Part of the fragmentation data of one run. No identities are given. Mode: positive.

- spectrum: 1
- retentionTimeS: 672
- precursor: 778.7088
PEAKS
m/z = 122.1635 | ab = 366
m/z = 159.0442 | ab = 683
m/z = 227.0675 | ab = 1000
m/z = 431.1248 | ab = 448
m/z = 497.5631 | ab = 435
m/z = 523.5934 | ab = 483
m/z = 685.7867 | ab = 842
m/z = 765.1080 | ab = 910
m/z = 766.1335 | ab = 421
m/z = 773.2531 | ab = 400

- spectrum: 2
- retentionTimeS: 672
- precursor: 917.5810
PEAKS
m/z = 227.0673 | ab = 1000
m/z = 243.0503 | ab = 311
m/z = 431.1306 | ab = 321
m/z = 575.6755 | ab = 281
m/z = 607.5588 | ab = 418
m/z = 629.7617 | ab = 347
m/z = 643.5759 | ab = 383
m/z = 779.1073 | ab = 643
m/z = 779.9748 | ab = 618
m/z = 855.9800 | ab = 311

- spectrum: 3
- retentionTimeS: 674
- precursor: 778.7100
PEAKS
m/z = 118.1534 | ab = 800
m/z = 159.0040 | ab = 557
m/z = 227.0065 | ab = 1000
m/z = 264.3290 | ab = 635
m/z = 497.4229 | ab = 530
m/z = 764.9510 | ab = 565
m/z = 774.8091 | ab = 635
m/z = 775.8160 | ab = 583
m/z = 776.8162 | ab = 539
m/z = 776.8784 | ab = 887

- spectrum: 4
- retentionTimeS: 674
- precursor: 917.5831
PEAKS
m/z = 227.0090 | ab = 1000
m/z = 244.0058 | ab = 296
m/z = 431.0280 | ab = 284
m/z = 778.9102 | ab = 720
m/z = 779.9111 | ab = 560
m/z = 855.7640 | ab = 280
m/z = 857.7840 | ab = 332
m/z = 899.8014 | ab = 356
m/z = 914.9136 | ab = 368
m/z = 915.9791 | ab = 376

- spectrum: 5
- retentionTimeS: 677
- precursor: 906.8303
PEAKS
m/z = 226.9503 | ab = 465
m/z = 362.9246 | ab = 445
m/z = 430.9115 | ab = 515
m/z = 634.8653 | ab = 271
m/z = 770.8463 | ab = 1000
m/z = 772.8516 | ab = 193
m/z = 838.8340 | ab = 291
m/z = 903.6249 | ab = 164
m/z = 904.5681 | ab = 181
m/z = 906.8292 | ab = 175

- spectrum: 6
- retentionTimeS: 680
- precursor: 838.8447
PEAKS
m/z = 158.9620 | ab = 153
m/z = 226.9510 | ab = 1000
m/z = 227.9528 | ab = 83
m/z = 294.9431 | ab = 102
m/z = 362.9304 | ab = 221
m/z = 430.9111 | ab = 353
m/z = 498.9012 | ab = 178
m/z = 566.8867 | ab = 434
m/z = 634.8768 | ab = 216
m/z = 702.8638 | ab = 502

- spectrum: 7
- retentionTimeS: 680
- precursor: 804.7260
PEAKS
m/z = 146.1179 | ab = 433
m/z = 147.1173 | ab = 149
m/z = 226.9548 | ab = 426
m/z = 362.9250 | ab = 151
m/z = 430.9123 | ab = 129
m/z = 498.9082 | ab = 88
m/z = 538.0475 | ab = 83
m/z = 802.8784 | ab = 341
m/z = 803.2211 | ab = 355
m/z = 804.7177 | ab = 1000

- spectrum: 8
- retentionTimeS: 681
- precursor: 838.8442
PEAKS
m/z = 158.9624 | ab = 229
m/z = 226.9529 | ab = 1000
m/z = 227.9556 | ab = 141
m/z = 294.9374 | ab = 106
m/z = 362.9261 | ab = 175
m/z = 430.9106 | ab = 406
m/z = 498.8992 | ab = 198
m/z = 566.8881 | ab = 256
m/z = 634.8718 | ab = 160
m/z = 702.8622 | ab = 309

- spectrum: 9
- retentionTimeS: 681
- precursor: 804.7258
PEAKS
m/z = 146.1169 | ab = 345
m/z = 158.9646 | ab = 82
m/z = 216.9265 | ab = 51
m/z = 226.9488 | ab = 257
m/z = 353.2931 | ab = 51
m/z = 362.9263 | ab = 94
m/z = 430.9071 | ab = 108
m/z = 802.8808 | ab = 93
m/z = 803.2162 | ab = 238
m/z = 804.7209 | ab = 1000

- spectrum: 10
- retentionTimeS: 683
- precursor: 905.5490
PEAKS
m/z = 226.9508 | ab = 1000
m/z = 362.9234 | ab = 321
m/z = 549.2137 | ab = 240
m/z = 567.2195 | ab = 195
m/z = 609.2390 | ab = 305
m/z = 610.2316 | ab = 396
m/z = 634.8708 | ab = 483
m/z = 702.8644 | ab = 216
m/z = 770.8558 | ab = 265
m/z = 905.5442 | ab = 254

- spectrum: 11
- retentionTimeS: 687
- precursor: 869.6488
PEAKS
m/z = 226.9489 | ab = 480
m/z = 430.9195 | ab = 308
m/z = 533.2539 | ab = 216
m/z = 566.8918 | ab = 262
m/z = 592.2656 | ab = 387
m/z = 593.2728 | ab = 1000
m/z = 594.2739 | ab = 428
m/z = 804.7217 | ab = 277
m/z = 867.5771 | ab = 214
m/z = 869.6515 | ab = 225

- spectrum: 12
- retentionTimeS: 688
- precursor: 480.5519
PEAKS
m/z = 164.1424 | ab = 491
m/z = 172.1538 | ab = 381
m/z = 256.3240 | ab = 1000
m/z = 284.3456 | ab = 415
m/z = 373.2765 | ab = 364
m/z = 408.1398 | ab = 364
m/z = 415.4550 | ab = 381
m/z = 440.2427 | ab = 754
m/z = 441.3934 | ab = 449
m/z = 478.8953 | ab = 373

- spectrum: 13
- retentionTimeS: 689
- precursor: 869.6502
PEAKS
m/z = 159.0050 | ab = 176
m/z = 227.0066 | ab = 622
m/z = 363.0133 | ab = 194
m/z = 533.3790 | ab = 231
m/z = 567.0269 | ab = 243
m/z = 592.4078 | ab = 324
m/z = 593.4187 | ab = 1000
m/z = 594.4214 | ab = 334
m/z = 805.9080 | ab = 200
m/z = 867.7823 | ab = 142

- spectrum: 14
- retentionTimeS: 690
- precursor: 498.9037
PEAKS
m/z = 138.0901 | ab = 52
m/z = 159.0044 | ab = 185
m/z = 227.0071 | ab = 1000
m/z = 295.0118 | ab = 83
m/z = 363.0155 | ab = 87
m/z = 431.0190 | ab = 117
m/z = 495.6860 | ab = 68
m/z = 496.4481 | ab = 60
m/z = 496.5632 | ab = 105
m/z = 496.6897 | ab = 140

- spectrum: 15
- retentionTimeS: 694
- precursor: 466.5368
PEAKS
m/z = 89.0797 | ab = 19
m/z = 158.9624 | ab = 22
m/z = 226.9475 | ab = 33
m/z = 228.9621 | ab = 16
m/z = 240.2674 | ab = 14
m/z = 242.2845 | ab = 38
m/z = 242.9217 | ab = 14
m/z = 440.4632 | ab = 16
m/z = 464.1612 | ab = 15
m/z = 466.5343 | ab = 1000

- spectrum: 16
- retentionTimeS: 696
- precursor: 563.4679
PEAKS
m/z = 158.9627 | ab = 602
m/z = 226.9519 | ab = 1000
m/z = 282.3161 | ab = 147
m/z = 294.9358 | ab = 122
m/z = 362.9288 | ab = 414
m/z = 430.9138 | ab = 460
m/z = 466.5371 | ab = 88
m/z = 498.8927 | ab = 105
m/z = 561.3955 | ab = 164
m/z = 563.4639 | ab = 812

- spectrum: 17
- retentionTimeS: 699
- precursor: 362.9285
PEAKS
m/z = 90.9790 | ab = 83
m/z = 134.9317 | ab = 45
m/z = 158.9646 | ab = 647
m/z = 159.9684 | ab = 77
m/z = 226.9522 | ab = 1000
m/z = 227.9489 | ab = 53
m/z = 228.9515 | ab = 58
m/z = 321.2865 | ab = 44
m/z = 361.1976 | ab = 57
m/z = 361.2304 | ab = 52

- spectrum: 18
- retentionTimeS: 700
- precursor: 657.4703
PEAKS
m/z = 147.1005 | ab = 83
m/z = 226.9516 | ab = 74
m/z = 299.2071 | ab = 74
m/z = 434.9005 | ab = 74
m/z = 522.8931 | ab = 85
m/z = 589.4824 | ab = 1000
m/z = 590.4812 | ab = 583
m/z = 591.4861 | ab = 157
m/z = 610.9271 | ab = 77
m/z = 655.5961 | ab = 83

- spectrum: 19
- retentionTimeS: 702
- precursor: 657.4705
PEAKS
m/z = 227.0042 | ab = 26
m/z = 227.0254 | ab = 21
m/z = 521.9951 | ab = 25
m/z = 589.6235 | ab = 1000
m/z = 590.6238 | ab = 483
m/z = 590.6959 | ab = 26
m/z = 591.6347 | ab = 123
m/z = 592.6221 | ab = 26
m/z = 611.6088 | ab = 38
m/z = 655.6810 | ab = 22

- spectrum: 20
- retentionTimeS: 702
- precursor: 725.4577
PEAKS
m/z = 158.9987 | ab = 89
m/z = 227.0149 | ab = 72
m/z = 589.6216 | ab = 518
m/z = 590.6275 | ab = 345
m/z = 591.6295 | ab = 107
m/z = 685.6013 | ab = 1000
m/z = 686.6021 | ab = 226
m/z = 687.6014 | ab = 163
m/z = 703.6406 | ab = 67
m/z = 722.6286 | ab = 109

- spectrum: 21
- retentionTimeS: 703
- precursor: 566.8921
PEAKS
m/z = 71.0218 | ab = 42
m/z = 159.0013 | ab = 215
m/z = 227.0054 | ab = 818
m/z = 295.0092 | ab = 188
m/z = 363.0130 | ab = 1000
m/z = 364.0151 | ab = 97
m/z = 431.0185 | ab = 394
m/z = 432.0284 | ab = 128
m/z = 499.0227 | ab = 44
m/z = 548.6818 | ab = 62

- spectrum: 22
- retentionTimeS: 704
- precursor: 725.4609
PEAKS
m/z = 227.0107 | ab = 170
m/z = 342.7830 | ab = 83
m/z = 527.1600 | ab = 72
m/z = 589.6183 | ab = 358
m/z = 590.6225 | ab = 196
m/z = 683.6143 | ab = 73
m/z = 685.5997 | ab = 1000
m/z = 686.6006 | ab = 486
m/z = 723.7491 | ab = 74
m/z = 723.8492 | ab = 80

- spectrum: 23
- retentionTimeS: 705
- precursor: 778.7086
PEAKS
m/z = 226.9509 | ab = 43
m/z = 264.2682 | ab = 28
m/z = 282.2796 | ab = 28
m/z = 301.2054 | ab = 29
m/z = 362.9260 | ab = 22
m/z = 507.1398 | ab = 32
m/z = 643.1153 | ab = 22
m/z = 764.7239 | ab = 25
m/z = 775.5510 | ab = 36
m/z = 778.7028 | ab = 1000

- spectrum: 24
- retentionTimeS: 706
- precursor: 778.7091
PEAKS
m/z = 226.9509 | ab = 29
m/z = 282.2782 | ab = 21
m/z = 641.1511 | ab = 37
m/z = 676.2486 | ab = 17
m/z = 764.7266 | ab = 24
m/z = 765.7205 | ab = 17
m/z = 775.5984 | ab = 30
m/z = 775.6548 | ab = 19
m/z = 776.4622 | ab = 20
m/z = 778.7061 | ab = 1000

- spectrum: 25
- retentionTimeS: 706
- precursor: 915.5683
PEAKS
m/z = 226.9531 | ab = 676
m/z = 362.9295 | ab = 144
m/z = 589.4803 | ab = 185
m/z = 622.2775 | ab = 129
m/z = 778.7039 | ab = 272
m/z = 779.7073 | ab = 155
m/z = 854.5283 | ab = 318
m/z = 855.5383 | ab = 230
m/z = 913.6735 | ab = 212
m/z = 915.5627 | ab = 1000

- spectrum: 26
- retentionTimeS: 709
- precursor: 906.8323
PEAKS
m/z = 226.9513 | ab = 1000
m/z = 362.9275 | ab = 245
m/z = 430.9129 | ab = 226
m/z = 431.9136 | ab = 118
m/z = 520.2485 | ab = 100
m/z = 566.8862 | ab = 158
m/z = 634.8777 | ab = 255
m/z = 702.8591 | ab = 220
m/z = 770.8520 | ab = 166
m/z = 903.5734 | ab = 114

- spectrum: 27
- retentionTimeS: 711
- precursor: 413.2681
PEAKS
m/z = 190.1286 | ab = 77
m/z = 301.1384 | ab = 155
m/z = 301.2133 | ab = 124
m/z = 343.1334 | ab = 160
m/z = 343.2311 | ab = 86
m/z = 371.1618 | ab = 611
m/z = 410.2534 | ab = 76
m/z = 411.1885 | ab = 76
m/z = 411.2208 | ab = 79
m/z = 413.2670 | ab = 1000

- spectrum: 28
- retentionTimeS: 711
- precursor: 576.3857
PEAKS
m/z = 301.2074 | ab = 115
m/z = 371.1608 | ab = 87
m/z = 439.1478 | ab = 82
m/z = 447.3136 | ab = 137
m/z = 507.1414 | ab = 81
m/z = 540.3703 | ab = 111
m/z = 573.3463 | ab = 71
m/z = 573.4285 | ab = 166
m/z = 574.4371 | ab = 122
m/z = 576.3833 | ab = 1000

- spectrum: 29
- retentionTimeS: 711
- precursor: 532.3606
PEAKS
m/z = 247.1215 | ab = 64
m/z = 329.2397 | ab = 67
m/z = 419.2783 | ab = 73
m/z = 465.2159 | ab = 101
m/z = 488.4057 | ab = 63
m/z = 497.3267 | ab = 70
m/z = 529.4083 | ab = 214
m/z = 529.8269 | ab = 86
m/z = 530.4137 | ab = 187
m/z = 532.3585 | ab = 1000

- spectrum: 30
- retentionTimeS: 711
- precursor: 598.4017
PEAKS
m/z = 329.2495 | ab = 59
m/z = 563.3660 | ab = 55
m/z = 564.3463 | ab = 79
m/z = 572.3203 | ab = 47
m/z = 595.3859 | ab = 178
m/z = 595.7199 | ab = 44
m/z = 596.3863 | ab = 134
m/z = 596.5548 | ab = 83
m/z = 596.8972 | ab = 61
m/z = 598.3958 | ab = 1000

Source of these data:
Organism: Cyanobacteria
Acquired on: maXis
Preparation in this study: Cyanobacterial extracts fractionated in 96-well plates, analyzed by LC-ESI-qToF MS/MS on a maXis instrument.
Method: LC-ESI-qToF MS/MS, maXis
Data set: Cyanobacteria
